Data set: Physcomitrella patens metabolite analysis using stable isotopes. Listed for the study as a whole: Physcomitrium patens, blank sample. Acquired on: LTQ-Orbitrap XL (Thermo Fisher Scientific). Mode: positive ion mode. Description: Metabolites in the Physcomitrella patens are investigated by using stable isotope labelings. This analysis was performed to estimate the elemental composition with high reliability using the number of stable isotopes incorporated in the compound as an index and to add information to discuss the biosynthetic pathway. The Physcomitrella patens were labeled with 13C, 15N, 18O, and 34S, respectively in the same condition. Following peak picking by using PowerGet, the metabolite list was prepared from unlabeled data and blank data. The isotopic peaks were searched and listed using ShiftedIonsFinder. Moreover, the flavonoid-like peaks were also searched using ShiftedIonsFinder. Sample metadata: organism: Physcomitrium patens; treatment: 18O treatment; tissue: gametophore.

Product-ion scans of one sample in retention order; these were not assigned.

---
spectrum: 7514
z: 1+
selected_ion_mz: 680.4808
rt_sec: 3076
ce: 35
peaks:
  663.225: 1000

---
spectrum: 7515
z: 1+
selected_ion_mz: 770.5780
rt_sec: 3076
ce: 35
peaks:
  313.162: 273
  335.387: 511
  356.328: 67
  497.435: 67
  572.405: 73
  573.466: 639
  591.174: 1000
  735.304: 90
  751.708: 226
  753.133: 189

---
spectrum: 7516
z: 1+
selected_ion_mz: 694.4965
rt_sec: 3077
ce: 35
peaks:
  607.245: 51
  663.225: 1000

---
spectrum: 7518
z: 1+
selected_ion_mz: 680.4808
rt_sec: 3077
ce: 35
peaks:
  339.332: 156
  342.372: 93
  407.008: 133
  424.434: 112
  433.185: 98
  569.563: 135
  605.169: 90
  649.461: 188
  663.587: 1000
  664.398: 514

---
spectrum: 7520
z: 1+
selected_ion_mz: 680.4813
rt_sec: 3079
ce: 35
peaks:
  663.224: 1000

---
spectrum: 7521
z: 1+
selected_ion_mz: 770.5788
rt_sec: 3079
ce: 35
peaks:
  313.214: 418
  335.241: 417
  529.552: 73
  534.564: 70
  573.618: 443
  590.770: 462
  591.495: 1000
  735.518: 89
  751.399: 280
  752.807: 212

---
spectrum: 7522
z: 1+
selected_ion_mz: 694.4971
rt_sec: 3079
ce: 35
peaks:
  607.321: 48
  663.215: 1000

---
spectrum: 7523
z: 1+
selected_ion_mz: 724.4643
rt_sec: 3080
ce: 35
peaks:
  434.998: 264
  611.272: 917
  612.394: 768
  663.036: 479
  664.090: 370
  665.839: 464
  688.024: 266
  688.705: 441
  705.360: 464
  706.306: 1000

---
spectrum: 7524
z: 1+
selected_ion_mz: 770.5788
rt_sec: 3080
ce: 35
peaks:
  379.293: 300
  549.511: 378
  574.495: 418
  591.104: 729
  592.250: 1000
  659.606: 380
  704.624: 335
  735.709: 269
  751.135: 246
  753.376: 860

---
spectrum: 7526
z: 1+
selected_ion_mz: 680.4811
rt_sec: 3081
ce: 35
peaks:
  663.261: 1000

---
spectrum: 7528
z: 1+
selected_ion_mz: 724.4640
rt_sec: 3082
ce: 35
peaks:
  428.221: 333
  610.931: 435
  611.806: 582
  663.218: 574
  665.464: 315
  674.268: 304
  678.565: 399
  705.220: 619
  706.374: 1000
  707.351: 348

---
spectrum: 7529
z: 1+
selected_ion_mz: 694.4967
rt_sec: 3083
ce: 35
peaks:
  607.283: 48
  663.247: 1000

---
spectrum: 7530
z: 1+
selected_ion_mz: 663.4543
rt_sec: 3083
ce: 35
peaks:
  495.284: 48
  551.157: 386
  607.268: 1000

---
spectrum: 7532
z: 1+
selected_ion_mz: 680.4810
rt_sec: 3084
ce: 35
peaks:
  663.270: 1000

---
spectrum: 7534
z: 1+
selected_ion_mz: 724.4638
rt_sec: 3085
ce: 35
peaks:
  309.306: 297
  540.787: 436
  556.483: 326
  591.608: 327
  611.682: 629
  663.066: 408
  664.188: 291
  704.968: 395
  706.089: 1000
  707.290: 315

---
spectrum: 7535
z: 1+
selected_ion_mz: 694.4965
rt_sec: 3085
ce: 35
peaks:
  607.247: 42
  663.263: 1000

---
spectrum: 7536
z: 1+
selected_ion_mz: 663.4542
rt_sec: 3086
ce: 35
peaks:
  495.278: 44
  551.227: 436
  607.210: 1000

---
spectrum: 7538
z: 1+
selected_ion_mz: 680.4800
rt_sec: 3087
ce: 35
peaks:
  663.232: 1000

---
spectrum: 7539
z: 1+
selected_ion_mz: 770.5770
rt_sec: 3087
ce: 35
peaks:
  261.307: 76
  313.268: 312
  335.234: 159
  487.298: 65
  501.748: 65
  573.444: 430
  591.223: 1000
  710.308: 68
  751.465: 74
  752.426: 231

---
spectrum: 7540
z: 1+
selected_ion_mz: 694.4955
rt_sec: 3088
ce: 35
peaks:
  607.238: 49
  663.281: 1000

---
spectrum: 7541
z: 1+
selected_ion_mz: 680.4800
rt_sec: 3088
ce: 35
peaks:
  324.326: 113
  326.931: 97
  369.352: 101
  495.496: 91
  569.437: 247
  623.495: 85
  631.486: 85
  645.428: 102
  663.266: 1000
  664.443: 474

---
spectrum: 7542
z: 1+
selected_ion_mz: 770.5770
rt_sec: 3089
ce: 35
peaks:
  331.295: 290
  591.301: 561
  592.139: 1000
  599.527: 266
  659.826: 246
  725.042: 213
  727.645: 273
  735.432: 285
  753.019: 589
  753.671: 278

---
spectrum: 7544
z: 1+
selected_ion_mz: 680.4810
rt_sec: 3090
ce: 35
peaks:
  663.257: 1000

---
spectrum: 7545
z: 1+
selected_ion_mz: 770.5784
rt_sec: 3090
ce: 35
peaks:
  267.309: 126
  313.221: 546
  335.313: 190
  499.092: 178
  527.634: 200
  573.339: 425
  591.183: 1000
  735.420: 327
  740.888: 133
  742.335: 199

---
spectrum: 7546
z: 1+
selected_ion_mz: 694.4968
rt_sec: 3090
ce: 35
peaks:
  607.237: 56
  663.257: 1000

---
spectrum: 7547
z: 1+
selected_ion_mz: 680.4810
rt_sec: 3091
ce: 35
peaks:
  270.744: 172
  428.070: 138
  569.265: 314
  593.490: 123
  613.552: 131
  637.384: 146
  653.255: 125
  662.796: 330
  663.549: 1000
  664.364: 643

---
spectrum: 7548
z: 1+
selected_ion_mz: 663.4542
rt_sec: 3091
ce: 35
peaks:
  495.303: 38
  551.158: 410
  607.195: 1000

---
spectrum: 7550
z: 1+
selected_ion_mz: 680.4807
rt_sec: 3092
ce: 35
peaks:
  663.246: 1000

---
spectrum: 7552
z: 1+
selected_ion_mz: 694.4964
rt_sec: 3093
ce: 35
peaks:
  607.391: 45
  663.249: 1000

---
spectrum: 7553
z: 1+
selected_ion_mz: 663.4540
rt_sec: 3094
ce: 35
peaks:
  495.299: 37
  551.192: 407
  607.243: 1000

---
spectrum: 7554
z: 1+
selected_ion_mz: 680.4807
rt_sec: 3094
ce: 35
peaks:
  549.357: 179
  618.346: 131
  625.264: 278
  631.597: 668
  636.809: 114
  649.431: 334
  650.234: 173
  662.503: 211
  663.365: 539
  664.287: 1000

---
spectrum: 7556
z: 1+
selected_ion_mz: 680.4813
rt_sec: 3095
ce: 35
peaks:
  663.233: 1000

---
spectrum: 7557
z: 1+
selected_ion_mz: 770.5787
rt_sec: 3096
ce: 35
peaks:
  261.282: 47
  313.194: 79
  335.285: 110
  497.342: 28
  505.235: 28
  571.442: 31
  573.475: 175
  591.246: 1000
  627.846: 26
  752.471: 110

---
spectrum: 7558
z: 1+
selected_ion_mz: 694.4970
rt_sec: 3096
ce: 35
peaks:
  607.255: 46
  663.269: 1000

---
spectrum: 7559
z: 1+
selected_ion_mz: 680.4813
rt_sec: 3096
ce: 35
peaks:
  313.366: 111
  493.152: 110
  532.508: 100
  569.308: 172
  614.605: 89
  632.397: 132
  635.286: 94
  649.483: 91
  663.489: 1000
  664.289: 418

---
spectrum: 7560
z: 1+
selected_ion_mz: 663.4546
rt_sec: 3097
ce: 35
peaks:
  495.200: 43
  551.201: 399
  607.206: 1000

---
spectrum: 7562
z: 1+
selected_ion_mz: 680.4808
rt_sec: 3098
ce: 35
peaks:
  663.197: 1000

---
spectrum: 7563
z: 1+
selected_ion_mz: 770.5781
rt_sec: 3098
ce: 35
peaks:
  303.258: 83
  313.206: 254
  335.301: 154
  497.320: 108
  573.538: 458
  591.194: 1000
  719.417: 95
  735.192: 172
  752.635: 310
  753.379: 108

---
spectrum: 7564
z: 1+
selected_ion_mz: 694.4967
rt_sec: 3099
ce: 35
peaks:
  607.350: 49
  663.260: 1000

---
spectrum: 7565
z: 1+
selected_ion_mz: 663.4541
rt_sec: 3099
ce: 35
peaks:
  495.209: 38
  551.181: 405
  607.215: 1000

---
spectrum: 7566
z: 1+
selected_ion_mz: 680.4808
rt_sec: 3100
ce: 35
peaks:
  467.342: 192
  569.412: 444
  603.341: 168
  621.441: 152
  625.140: 575
  645.534: 192
  649.247: 167
  662.726: 181
  663.443: 947
  664.391: 1000

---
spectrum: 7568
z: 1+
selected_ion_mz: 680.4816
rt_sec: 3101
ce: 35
peaks:
  663.268: 1000

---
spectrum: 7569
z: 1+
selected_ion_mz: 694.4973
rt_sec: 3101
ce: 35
peaks:
  607.272: 50
  663.243: 1000

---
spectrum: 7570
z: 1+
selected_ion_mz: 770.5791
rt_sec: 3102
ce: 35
peaks:
  313.375: 223
  335.366: 285
  573.422: 309
  591.138: 1000
  591.748: 224
  720.944: 115
  724.219: 156
  735.435: 152
  752.259: 229
  753.410: 100

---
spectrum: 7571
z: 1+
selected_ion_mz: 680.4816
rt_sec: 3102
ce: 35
peaks:
  324.370: 81
  379.420: 81
  406.490: 85
  569.263: 393
  612.909: 99
  617.641: 107
  625.355: 556
  631.606: 86
  663.372: 728
  664.445: 1000

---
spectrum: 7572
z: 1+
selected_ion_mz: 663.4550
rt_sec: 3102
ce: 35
peaks:
  495.306: 39
  551.176: 423
  607.216: 1000

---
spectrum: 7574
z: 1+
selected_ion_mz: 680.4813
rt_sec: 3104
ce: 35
peaks:
  663.290: 1000

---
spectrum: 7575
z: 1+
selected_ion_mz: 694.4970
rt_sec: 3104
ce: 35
peaks:
  607.391: 41
  663.238: 1000

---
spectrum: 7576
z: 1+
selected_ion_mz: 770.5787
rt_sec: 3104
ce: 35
peaks:
  313.296: 221
  335.326: 251
  338.761: 90
  523.764: 177
  572.306: 98
  573.543: 151
  591.178: 1000
  598.135: 88
  735.086: 100
  752.521: 271

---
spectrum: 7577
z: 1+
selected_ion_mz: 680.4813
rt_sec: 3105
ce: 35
peaks:
  324.168: 182
  457.333: 84
  569.221: 193
  576.546: 81
  625.230: 385
  631.381: 140
  645.402: 117
  650.222: 121
  663.529: 1000
  664.333: 571

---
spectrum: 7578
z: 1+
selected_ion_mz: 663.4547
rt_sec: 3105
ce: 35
peaks:
  495.323: 38
  551.174: 416
  607.229: 1000

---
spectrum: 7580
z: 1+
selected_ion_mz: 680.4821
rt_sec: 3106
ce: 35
peaks:
  663.289: 1000

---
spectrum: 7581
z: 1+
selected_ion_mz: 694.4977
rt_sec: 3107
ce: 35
peaks:
  607.291: 57
  663.238: 1000

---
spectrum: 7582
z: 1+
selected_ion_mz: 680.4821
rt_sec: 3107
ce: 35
peaks:
  263.173: 241
  313.226: 129
  565.773: 150
  569.354: 640
  585.512: 123
  621.401: 303
  625.153: 690
  627.404: 120
  663.414: 675
  664.468: 1000

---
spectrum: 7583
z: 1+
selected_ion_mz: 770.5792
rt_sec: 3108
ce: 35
peaks:
  313.224: 137
  335.327: 235
  433.703: 105
  455.334: 209
  474.125: 109
  573.191: 170
  591.354: 1000
  703.732: 108
  710.184: 105
  735.114: 170

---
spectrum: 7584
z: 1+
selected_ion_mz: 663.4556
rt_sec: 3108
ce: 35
peaks:
  495.247: 35
  551.221: 375
  607.193: 1000

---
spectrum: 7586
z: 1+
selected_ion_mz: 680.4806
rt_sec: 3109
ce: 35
peaks:
  663.229: 1000

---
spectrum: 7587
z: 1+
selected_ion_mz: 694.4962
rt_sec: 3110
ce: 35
peaks:
  607.251: 47
  663.271: 1000

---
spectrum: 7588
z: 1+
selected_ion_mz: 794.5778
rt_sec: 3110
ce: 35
peaks:
  335.089: 104
  493.238: 150
  522.618: 91
  537.337: 95
  597.428: 197
  615.561: 1000
  736.615: 73
  741.549: 171
  758.988: 174
  777.933: 118

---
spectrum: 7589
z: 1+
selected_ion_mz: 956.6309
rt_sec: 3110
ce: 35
peaks:
  518.955: 161
  536.495: 189
  565.553: 228
  596.994: 183
  597.637: 399
  615.513: 1000
  751.154: 195
  825.323: 128
  885.750: 132
  937.523: 279
